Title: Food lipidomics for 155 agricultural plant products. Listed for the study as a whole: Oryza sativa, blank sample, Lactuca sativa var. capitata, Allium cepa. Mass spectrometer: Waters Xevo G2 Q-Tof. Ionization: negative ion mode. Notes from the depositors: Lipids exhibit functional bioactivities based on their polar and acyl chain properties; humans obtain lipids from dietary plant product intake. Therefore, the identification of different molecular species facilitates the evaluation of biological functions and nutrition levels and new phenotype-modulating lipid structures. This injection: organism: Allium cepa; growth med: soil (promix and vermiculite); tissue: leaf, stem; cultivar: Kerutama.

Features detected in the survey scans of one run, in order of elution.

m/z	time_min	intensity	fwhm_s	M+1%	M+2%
800.5527	5.01	3.5e2	8	-	-
742.5406	5.01	3.2e2	3	-	-
875.6719	5.01	5.0e2	2	-	-
821.5664	5.01	4.0e2	3	-	-
989.6323	5.01	2.5e2	2	-	-
826.5552	5.01	5.7e2	6	-	-
199.8054	5.01	5.6e2	3	-	-
1112.5300	5.01	2.3e2	4	-	-
926.6168	5.02	7.0e2	2	-	-
983.5313	5.02	4.9e2	2	-	-
952.5043	5.02	3.8e2	2	-	-
691.4292	5.02	2.8e2	7	-	-
101.9344	5.02	2.2e2	2	-	-
875.6640	5.02	7.2e2	3	65	-
829.6757	5.02	7.1e2	2	-	-
828.6536	5.02	6.8e2	4	-	-
891.6564	5.02	5.7e2	4	56	-
831.5871	5.02	4.4e2	2	-	-
1023.4968	5.02	3.5e2	3	-	-
124.0529	5.02	3.3e2	2	-	-
1006.4926	5.02	3.2e2	3	-	-
669.4508	5.03	6.6e2	3	-	-
695.4594	5.03	5.2e2	2	-	-
693.4549	5.03	3.8e2	2	-	-
142.8831	5.03	3.8e2	4	-	-
160.8398	5.03	3.0e2	2	-	-
134.8935	5.03	2.3e2	4	-	-
1042.7072	5.03	2.1e2	4	-	-
612.5380	5.03	8.2e2	3	-	-
803.5623	5.03	6.8e2	3	-	-
987.5122	5.03	5.8e2	4	-	-
1022.5041	5.03	3.3e2	5	-	-
150.0656	5.04	4.1e2	2	-	-
927.6319	5.04	3.4e2	3	-	-
989.6423	5.04	2.9e2	2	-	-
1066.5000	5.04	2.4e2	3	-	-
714.5040	5.04	4.2e2	2	-	-
1069.5190	5.04	4.1e2	2	-	-
868.5373	5.04	3.9e2	3	70	-
320.7217	5.04	2.4e2	3	-	-
627.4793	5.05	5.1e2	4	-	-
714.5185	5.05	5.1e2	3	-	-
983.5444	5.05	3.0e2	3	-	-
773.5996	5.05	1.9e2	3	-	-
1050.7337	5.05	6.4e2	2	-	-
637.5045	5.05	5.9e2	3	-	-
857.6058	5.05	4.6e2	4	-	-
1043.6987	5.05	4.5e2	3	-	-
1113.4739	5.05	3.4e2	3	-	-
773.5680	5.05	3.4e2	3	-	-
839.5639	5.05	2.3e2	2	-	-
820.5596	5.05	2.3e2	1	-	-
828.5775	5.06	7.6e2	5	-	-
123.0564	5.06	4.2e2	3	-	-
628.4829	5.06	3.8e2	2	-	-
946.4939	5.06	2.1e2	5	-	-
503.4119	5.06	4.9e2	3	-	-
943.4991	5.06	4.4e2	5	-	-
1040.7032	5.06	3.9e2	3	-	-
956.5302	5.07	5.9e2	3	-	-
1011.5678	5.07	4.9e2	2	-	-
613.5335	5.07	4.9e2	2	-	-
697.4819	5.07	4.6e2	2	-	-
973.5299	5.07	4.5e2	2	-	-
838.5586	5.07	4.5e2	2	-	-
1004.7198	5.07	4.2e2	5	-	-
1051.7413	5.07	4.0e2	4	-	-
840.5649	5.07	4.0e2	4	-	-
988.5084	5.07	3.9e2	5	-	-
870.6202	5.07	2.8e2	2	-	-
1067.5153	5.07	2.2e2	4	-	-
986.5255	5.07	6.0e2	3	-	-
752.3401	5.07	3.8e2	4	-	-
860.6262	5.07	3.4e2	2	-	-
871.5375	5.07	1.9e2	2	-	-
843.6031	5.08	7.9e2	4	-	-
959.4958	5.08	6.2e2	6	57	-
1013.5614	5.08	4.4e2	2	-	-
883.5309	5.08	3.0e2	3	-	-
827.5748	5.08	2.9e2	3	-	-
765.6098	5.08	2.8e2	4	-	-
101.9324	5.08	2.1e2	1	-	-
848.5883	5.08	6.9e2	2	-	-
890.6052	5.08	5.6e2	2	-	-
107.0256	5.08	3.3e2	2	-	-
670.4508	5.08	2.6e2	5	-	-
137.0086	5.08	2.6e2	2	-	-
638.5075	5.08	2.4e2	3	-	-
811.6170	5.09	7.1e2	3	-	-
951.5182	5.09	5.6e2	3	-	-
796.5890	5.09	4.6e2	3	-	-
153.8654	5.09	1.9e2	3	-	-
989.4931	5.09	6.3e2	1	-	-
693.4540	5.09	3.7e2	2	-	-
996.5535	5.09	3.4e2	2	-	-
974.5452	5.09	2.1e2	2	-	-
1022.5017	5.10	6.6e2	5	76	-
669.4607	5.10	5.8e2	5	-	-
854.5862	5.10	2.1e2	1	-	-
776.5954	5.10	3.8e2	3	-	-
322.7129	5.10	2.9e2	3	-	-
1005.5097	5.10	2.2e2	2	-	-
200.8594	5.10	1.9e2	3	-	-
764.6132	5.10	5.0e2	4	-	-
910.5851	5.10	3.2e2	4	-	-
1021.5079	5.11	7.5e2	1	-	-
826.6308	5.11	6.5e2	2	-	-
714.5155	5.11	3.6e2	2	-	-
1008.5581	5.11	3.2e2	2	-	-
159.9797	5.11	3.1e2	2	-	-
800.5504	5.11	6.9e2	2	-	-
219.8376	5.11	5.7e2	2	-	-
856.6015	5.11	4.3e2	5	-	-
995.5278	5.11	4.0e2	3	-	-
804.5692	5.11	2.6e2	3	-	-
875.6158	5.11	2.4e2	4	-	-
485.2875	5.11	2.4e2	1	-	-
182.8342	5.11	2.2e2	2	-	-
826.5689	5.12	4.6e2	1	76	-
849.5911	5.12	2.7e2	2	-	-
888.6015	5.12	2.4e2	2	-	-
724.5347	5.12	2.0e2	1	-	-
984.5330	5.12	3.3e2	12	-	-
1011.5839	5.12	2.2e2	3	-	-
599.5402	5.13	5.7e2	2	-	-
626.5547	5.13	7.8e2	1	35	-
510.4405	5.13	2.9e2	2	-	-
996.5234	5.13	2.0e2	2	-	-
199.8065	5.13	6.0e2	8	-	-
826.5566	5.13	5.4e2	6	-	-
510.4343	5.13	4.9e2	4	-	-
973.5164	5.13	4.2e2	2	-	-
106.0420	5.13	2.2e2	3	-	-
155.8676	5.13	2.1e2	2	-	-
886.5790	5.13	2.0e2	3	-	-
829.5917	5.13	2.0e2	2	-	-
802.5450	5.14	5.9e2	3	-	-
671.4630	5.14	5.7e2	4	-	-
1217.5050	5.14	2.5e2	5	-	-
776.6099	5.14	2.5e2	2	-	-
1084.5179	5.14	5.2e2	6	-	-
1011.5602	5.14	4.5e2	7	-	-
715.5835	5.14	4.4e2	1	-	-
1067.4839	5.14	2.9e2	2	-	-
688.5689	5.15	5.1e2	3	62	-
652.5808	5.15	4.7e2	2	-	-
1006.5549	5.17	4.8e2	8	-	-
962.5425	5.17	4.0e2	6	-	-
1020.5593	5.17	3.2e2	8	-	-
1046.5567	5.17	2.7e2	8	-	-
936.5243	5.18	7.3e2	8	-	-
1289.9277	5.18	6.6e2	5	-	-
257.8212	5.18	3.8e2	10	-	-
144.8787	5.18	2.7e2	11	-	-
1085.4726	5.18	2.6e2	11	-	-
985.5565	5.20	4.5e2	9	-	-
973.5424	5.20	3.5e2	9	-	-
1080.4104	5.22	6.9e2	7	-	-
941.7599	5.22	5.4e2	9	-	-
1074.5961	5.22	5.2e2	8	-	-
1015.5682	5.22	3.8e2	9	-	-
136.8907	5.22	2.3e2	6	-	-
1073.3980	5.24	4.3e2	8	-	-
1030.5731	5.24	2.3e2	12	-	-
1027.4459	5.26	5.6e2	7	-	-
1007.5356	5.28	6.4e2	6	70	76
1050.5212	5.28	5.8e2	3	-	-
320.7145	5.28	5.4e2	4	-	-
998.5772	5.28	5.2e2	9	-	-
1031.5603	5.28	4.6e2	10	-	-
1072.3798	5.28	4.4e2	8	-	-
1013.5482	5.28	4.1e2	11	-	-
967.5387	5.28	3.3e2	5	-	-
1022.5286	5.29	6.9e2	11	-	-
1049.5351	5.29	5.9e2	6	-	-
144.8815	5.29	5.1e2	7	-	-
980.5491	5.29	3.9e2	5	-	-
965.5369	5.29	3.1e2	6	-	-
1071.3669	5.29	3.0e2	9	-	-
1003.5609	5.31	7.9e2	11	73	-
199.8053	5.31	4.9e2	12	-	-
1000.5582	5.31	2.9e2	10	-	-
123.0565	5.31	2.8e2	7	-	-
322.7171	5.32	4.2e2	6	-	-
769.5824	5.33	5.7e2	10	-	-
902.6094	5.33	4.8e2	6	-	-
856.6183	5.35	6.4e2	3	-	-
395.3939	5.35	5.2e2	5	-	-
999.5539	5.35	5.2e2	13	-	-
320.7114	5.35	4.5e2	12	-	-
858.6217	5.36	8.2e2	18	73	-
802.5637	5.36	6.0e2	6	-	-
872.6196	5.36	4.3e2	4	-	-
844.5947	5.36	3.3e2	5	-	-
763.6010	5.36	2.1e2	5	-	-
752.5736	5.38	5.8e2	4	-	-
574.4889	5.38	5.4e2	5	-	-
1241.8390	5.38	3.9e2	6	-	-
976.5435	5.38	2.9e2	4	-	-
696.4719	5.38	2.0e2	6	-	-
670.4707	5.38	2.0e2	4	-	-
1240.8037	5.38	4.4e2	5	-	-
142.8842	5.38	3.9e2	11	-	-
575.4867	5.39	4.1e2	5	-	-
257.8188	5.39	2.6e2	3	-	-
318.7109	5.39	2.2e2	7	-	-
683.6080	5.40	7.7e2	4	-	-
868.6153	5.40	6.5e2	12	-	-
200.8590	5.40	4.0e2	4	-	-
219.8491	5.41	8.2e2	3	-	-
601.4888	5.41	5.2e2	3	-	-
797.5820	5.41	4.9e2	2	-	-
824.6668	5.41	3.7e2	5	-	-
854.5847	5.41	3.2e2	6	-	-
672.4718	5.41	2.6e2	10	-	-
840.5713	5.41	2.2e2	2	-	-
320.7233	5.41	2.2e2	4	-	-
672.5673	5.42	7.7e2	4	-	-
922.6406	5.42	4.8e2	4	-	-
884.6544	5.42	4.7e2	9	-	-
673.5813	5.42	3.8e2	3	-	-
923.6389	5.42	4.7e2	3	-	-
984.6504	5.42	4.6e2	3	-	-
969.5090	5.42	2.5e2	5	-	-
671.4766	5.42	7.7e2	9	-	-
887.6676	5.42	6.7e2	3	-	-
669.4566	5.42	5.2e2	7	-	-
813.6392	5.42	5.2e2	2	-	-
854.6064	5.42	3.0e2	5	-	-
704.5821	5.43	6.3e2	3	-	-
666.6155	5.43	5.8e2	2	-	-
951.5147	5.43	4.6e2	4	-	-
144.8802	5.43	3.9e2	7	-	-
797.6018	5.43	3.8e2	4	-	-
601.4833	5.43	3.5e2	2	-	-
160.8423	5.43	2.1e2	12	-	-
162.8368	5.43	2.0e2	5	-	-
195.8106	5.43	6.8e2	7	-	-
697.4774	5.43	3.6e2	3	-	-
322.7164	5.44	4.4e2	13	-	-
676.2963	5.44	2.6e2	4	-	-
551.4280	5.45	4.9e2	4	-	-
795.5931	5.45	3.6e2	5	-	-
101.9334	5.45	2.4e2	11	-	-
733.3659	5.45	2.1e2	5	-	-
633.5220	5.47	7.8e2	5	37	-
804.5667	5.47	4.4e2	6	-	-
892.6723	5.48	8.1e2	8	-	-
599.4702	5.48	7.3e2	6	-	-
789.6551	5.48	7.0e2	3	-	-
867.6432	5.48	3.6e2	4	-	-
1463.0605	5.50	6.7e2	6	99	-
320.7142	5.50	2.5e2	7	-	-
896.5704	5.52	7.4e2	7	-	-
489.4370	5.52	6.3e2	7	-	-
219.8492	5.54	3.3e2	6	-	-
691.4247	5.55	7.3e2	4	-	-
987.5735	5.55	5.6e2	5	-	-
134.0344	5.55	2.7e2	7	-	-
957.5228	5.55	2.5e2	6	-	-
142.8810	5.57	4.7e2	14	-	-
824.6225	5.57	2.8e2	4	-	-
951.5195	5.58	7.4e2	3	-	-
1005.7217	5.58	4.8e2	5	-	-
199.8030	5.58	3.9e2	4	-	-
669.4473	5.59	5.6e2	9	-	-
613.5295	5.59	5.4e2	4	-	-
896.5875	5.59	3.2e2	8	-	-
941.5191	5.60	4.1e2	2	-	-
980.7127	5.60	2.6e2	3	-	-
828.6018	5.61	6.9e2	4	-	-
702.6018	5.61	5.3e2	4	-	-
639.6066	5.61	4.6e2	2	-	-
221.8444	5.61	4.0e2	4	-	-
123.0548	5.61	2.3e2	10	-	-
561.4877	5.62	6.0e2	3	-	-
715.6343	5.62	5.6e2	3	-	-
559.4643	5.62	5.5e2	4	-	-
668.6225	5.62	4.9e2	2	46	-
659.5255	5.62	4.6e2	3	-	-
732.6250	5.62	2.8e2	2	-	-
819.5211	5.62	2.6e2	2	-	-
884.6509	5.62	2.4e2	3	-	-
106.0414	5.62	2.1e2	9	-	-
127.0520	5.62	5.0e2	1	-	-
144.9256	5.62	2.3e2	2	-	-
804.6341	5.62	2.3e2	4	-	-
844.6492	5.62	5.3e2	4	-	-
874.6273	5.62	4.7e2	3	-	-
826.5574	5.62	3.4e2	1	-	-
705.5986	5.62	2.7e2	3	-	-
199.8082	5.62	2.5e2	2	-	-
137.0095	5.62	2.4e2	1	-	-
558.4694	5.63	5.1e2	5	-	-
829.6077	5.63	3.7e2	6	-	-
696.4725	5.63	3.3e2	2	-	-
754.6343	5.63	2.3e2	1	-	-
514.4361	5.63	6.9e2	3	-	-
670.4508	5.63	3.8e2	3	-	-
101.9300	5.63	3.1e2	2	-	-
800.5401	5.63	3.1e2	1	-	-
830.6562	5.63	2.8e2	2	-	-
941.5463	5.63	2.3e2	2	-	-
767.6212	5.64	3.0e2	3	-	-
219.8508	5.64	4.5e2	2	-	-
898.6586	5.64	4.3e2	3	-	-
187.9416	5.64	2.0e2	6	-	-
686.6123	5.65	5.7e2	4	-	-
887.6600	5.65	5.5e2	4	-	-
827.5651	5.65	3.4e2	3	-	-
320.7178	5.65	3.2e2	2	-	-
745.6156	5.65	5.6e2	4	-	-
485.2921	5.65	2.4e2	4	-	-
764.6538	5.66	6.6e2	6	-	-
951.5192	5.66	4.5e2	3	-	-
869.6146	5.66	4.5e2	4	-	-
838.6083	5.66	3.6e2	4	-	-
729.6369	5.66	2.1e2	5	-	-
696.6173	5.67	6.3e2	6	70	-
756.6123	5.67	4.8e2	4	-	-
794.6143	5.67	2.8e2	6	-	-
713.6123	5.67	2.7e2	4	-	-
811.5943	5.67	2.6e2	4	-	-
159.9784	5.67	2.5e2	6	-	-
954.5794	5.67	2.4e2	4	-	-
101.9311	5.68	3.0e2	3	-	-
860.4745	5.68	1.9e2	5	-	-
671.4727	5.69	7.2e2	4	-	-
897.5589	5.69	3.2e2	4	-	-
1074.7090	5.69	3.0e2	5	-	-
839.6055	5.69	2.3e2	4	-	-
629.4738	5.71	8.2e2	6	-	-
695.4725	5.71	7.2e2	4	-	-
630.4821	5.71	6.5e2	3	-	-
529.4686	5.71	4.0e2	6	-	-
873.6381	5.71	2.6e2	3	-	-
529.4581	5.72	5.5e2	4	-	-
221.8435	5.72	2.9e2	5	-	-
150.0703	5.72	1.9e2	6	-	-
871.7166	5.72	6.3e2	2	-	-
630.5410	5.72	6.1e2	2	-	-
868.6096	5.72	3.2e2	3	-	-
745.6252	5.72	3.1e2	2	-	-
153.8702	5.72	2.0e2	2	-	-
320.7141	5.73	5.1e2	2	-	-
718.5920	5.73	7.3e2	2	-	-
575.4547	5.73	4.2e2	3	-	-
587.4649	5.73	3.3e2	2	-	-
691.4325	5.73	2.8e2	3	-	-
670.4480	5.73	2.7e2	3	-	-
123.0593	5.73	2.0e2	2	-	-
955.7135	5.74	4.6e2	2	-	-
585.5453	5.74	5.0e2	4	-	-
843.6035	5.74	4.9e2	2	-	-
857.6176	5.74	4.0e2	4	-	-
322.7129	5.74	3.2e2	3	-	-
887.6626	5.74	8.0e2	3	-	-
985.6924	5.74	3.2e2	3	-	-
910.6907	5.75	6.8e2	2	-	-
778.5841	5.75	6.7e2	2	-	-
954.7283	5.75	3.7e2	1	-	-
124.0477	5.75	2.9e2	6	-	-
200.8634	5.75	2.7e2	4	-	-
892.6004	5.75	2.7e2	2	-	-
876.6200	5.75	5.4e2	2	-	-
1051.5294	5.75	2.8e2	2	-	-
956.7282	5.75	2.8e2	3	-	-
897.5885	5.75	2.7e2	2	-	-
958.7228	5.75	2.4e2	2	-	-
880.6114	5.76	2.5e2	2	-	-
485.2799	5.76	3.8e2	3	-	-
910.5925	5.76	6.7e2	3	-	-
585.5370	5.76	2.6e2	2	-	-
770.6490	5.77	5.5e2	2	-	-
827.5575	5.77	2.1e2	2	-	-
1003.7344	5.77	6.4e2	3	-	-
1073.7398	5.77	4.7e2	1	-	-
982.7186	5.77	4.6e2	4	-	-
144.8806	5.78	4.8e2	5	-	-
802.5471	5.78	4.3e2	5	-	-
115.9178	5.78	2.7e2	2	-	-
984.6882	5.78	2.6e2	1	-	-
692.4399	5.78	2.2e2	2	-	-
913.5496	5.78	2.0e2	2	-	-
764.6035	5.78	1.9e2	3	-	-
765.6143	5.79	4.9e2	4	-	-
875.5889	5.79	3.6e2	2	-	-
832.6847	5.79	3.0e2	2	-	-
697.4767	5.79	4.1e2	3	-	-
134.0364	5.79	2.7e2	2	-	-
1220.8189	5.79	2.7e2	2	-	-
912.5583	5.79	2.6e2	2	-	-
322.7161	5.79	4.8e2	3	-	-
1009.7436	5.79	4.6e2	2	-	-
826.5681	5.79	4.6e2	2	-	-
860.6276	5.79	3.9e2	3	-	-
123.0600	5.79	3.5e2	2	-	-
859.6299	5.79	3.0e2	4	-	-
952.5235	5.79	2.9e2	4	-	-
199.8049	5.79	2.7e2	4	-	-
